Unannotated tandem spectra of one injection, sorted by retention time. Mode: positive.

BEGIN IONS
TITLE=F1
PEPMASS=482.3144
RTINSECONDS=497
89.060 4
131.069 1
133.085 13
134.088 2
144.076 9
166.088 3
177.111 7
188.100 1
203.054 1
207.038 1
221.141 2
223.060 4
225.042 6
232.126 1
299.061 6
300.068 1
333.184 1
365.105 2
375.197 2
381.701 1
437.234 3
479.303 3
479.812 3
480.396 1
482.314 100
END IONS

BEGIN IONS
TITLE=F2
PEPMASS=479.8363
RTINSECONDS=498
71.085 9
89.061 51
90.063 8
102.071 10
133.085 100
144.076 39
166.088 19
177.111 55
199.098 8
223.063 14
225.041 22
277.098 8
289.162 13
299.057 14
365.105 8
377.213 8
381.188 10
437.229 12
463.247 8
END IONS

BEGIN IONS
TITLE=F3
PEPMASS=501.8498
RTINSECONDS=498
89.058 43
124.081 25
133.082 100
144.074 79
177.110 51
221.140 27
289.160 30
437.233 29
481.260 28
END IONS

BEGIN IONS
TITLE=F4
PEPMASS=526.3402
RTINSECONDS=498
89.061 6
133.084 5
144.076 6
526.341 100
END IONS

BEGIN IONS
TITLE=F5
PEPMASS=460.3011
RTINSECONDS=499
89.058 5
133.086 9
144.077 6
166.091 3
177.112 8
178.115 2
221.135 2
299.060 2
437.236 6
457.291 8
457.791 4
460.301 100
END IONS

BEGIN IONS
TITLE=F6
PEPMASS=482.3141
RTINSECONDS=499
89.060 8
133.085 9
144.075 6
177.109 9
221.139 3
289.164 4
333.190 3
437.233 3
479.307 4
480.402 5
482.313 100
END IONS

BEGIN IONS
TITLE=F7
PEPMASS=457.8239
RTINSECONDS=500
89.058 100
133.086 70
144.075 42
177.112 49
359.179 19
437.234 23
END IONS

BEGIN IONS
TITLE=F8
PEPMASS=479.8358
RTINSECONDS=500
89.059 65
133.085 100
144.077 50
437.233 40
END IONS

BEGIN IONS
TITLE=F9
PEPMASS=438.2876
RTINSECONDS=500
89.058 8
133.084 12
177.112 8
393.207 5
435.275 6
435.776 4
438.287 100
END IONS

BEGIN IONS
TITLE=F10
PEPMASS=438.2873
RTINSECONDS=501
89.061 6
133.084 18
144.077 5
177.113 8
435.278 5
435.778 8
438.288 100
END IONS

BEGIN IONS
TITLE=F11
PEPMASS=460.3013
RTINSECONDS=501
89.056 7
133.087 7
177.111 8
457.324 5
460.301 100
END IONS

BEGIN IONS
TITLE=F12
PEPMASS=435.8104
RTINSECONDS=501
89.059 100
133.087 90
177.110 80
END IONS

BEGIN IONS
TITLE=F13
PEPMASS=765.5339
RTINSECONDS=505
177.114 1
184.073 8
373.223 1
765.535 100
END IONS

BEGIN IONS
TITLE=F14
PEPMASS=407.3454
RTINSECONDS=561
86.100 5
124.999 10
184.073 100
185.074 9
264.268 60
265.272 17
END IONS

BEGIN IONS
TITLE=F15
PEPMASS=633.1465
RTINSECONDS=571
167.055 3
223.063 12
224.063 5
225.059 6
226.044 3
227.039 4
281.053 3
285.008 6
286.007 4
287.006 3
299.060 7
300.067 5
301.056 10
355.070 11
356.068 9
357.065 23
358.065 3
359.029 3
360.028 3
361.030 5
373.095 5
633.150 100
END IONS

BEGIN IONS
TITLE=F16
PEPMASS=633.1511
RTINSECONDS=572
149.042 4
223.062 15
224.064 5
225.041 10
226.042 5
227.038 4
285.007 8
286.009 7
287.007 15
288.006 3
299.060 13
300.059 10
301.055 11
343.016 4
355.070 14
356.070 9
357.066 22
358.065 7
359.018 3
359.064 3
361.027 6
373.098 7
633.150 100
END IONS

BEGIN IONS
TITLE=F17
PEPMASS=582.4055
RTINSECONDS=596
582.404 100
582.905 69
END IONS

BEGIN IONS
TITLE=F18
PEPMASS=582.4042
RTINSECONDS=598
582.403 100
582.904 67
END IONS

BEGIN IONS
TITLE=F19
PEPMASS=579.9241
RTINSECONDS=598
173.152 100
END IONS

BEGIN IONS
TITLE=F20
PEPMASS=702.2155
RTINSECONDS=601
73.047 6
149.045 6
167.055 11
184.073 6
223.064 38
224.062 11
225.043 16
281.051 10
285.009 33
286.018 6
297.080 12
298.085 6
299.061 54
300.063 18
301.058 6
313.274 9
341.015 7
355.070 100
356.068 27
357.066 18
358.069 4
359.028 43
360.030 8
361.027 10
371.100 28
372.098 10
373.089 5
429.090 20
430.088 9
431.089 7
445.123 5
573.492 8
575.505 22
576.505 7
577.522 11
699.458 5
END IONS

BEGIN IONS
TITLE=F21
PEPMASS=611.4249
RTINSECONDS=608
135.005 2
611.423 100
END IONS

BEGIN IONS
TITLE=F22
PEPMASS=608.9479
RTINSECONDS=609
173.151 100
429.286 81
END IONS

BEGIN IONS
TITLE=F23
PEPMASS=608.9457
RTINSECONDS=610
174.154 100
END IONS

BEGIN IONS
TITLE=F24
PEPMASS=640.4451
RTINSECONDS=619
284.815 2
640.444 100
END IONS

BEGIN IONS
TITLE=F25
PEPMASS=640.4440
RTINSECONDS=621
115.112 1
173.152 1
283.265 1
640.445 100
END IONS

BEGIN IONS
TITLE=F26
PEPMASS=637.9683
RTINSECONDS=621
173.154 100
284.810 64
END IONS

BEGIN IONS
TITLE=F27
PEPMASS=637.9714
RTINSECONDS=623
173.157 100
END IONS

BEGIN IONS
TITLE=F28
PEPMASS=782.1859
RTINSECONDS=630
184.072 59
223.062 6
224.064 4
225.061 5
285.006 3
299.058 7
300.065 5
301.060 3
337.275 3
355.068 8
356.071 11
357.070 14
358.074 5
359.029 6
360.031 4
361.024 4
362.023 3
371.114 3
373.103 4
429.085 3
431.087 3
598.557 5
659.604 14
660.600 7
722.547 6
723.553 4
782.188 100
END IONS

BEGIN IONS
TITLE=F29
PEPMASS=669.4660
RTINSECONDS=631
190.901 2
284.811 4
622.029 3
667.406 4
669.467 100
END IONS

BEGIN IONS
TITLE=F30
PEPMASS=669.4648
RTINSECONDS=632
115.112 1
173.152 1
284.814 1
622.029 2
667.401 1
669.466 100
END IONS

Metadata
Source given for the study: food metagenome
Mass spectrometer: maXis
Extract: ethanol-water
Method: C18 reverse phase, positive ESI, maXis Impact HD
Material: food
Data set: GFOP - Food - Plate1-26;28
Repository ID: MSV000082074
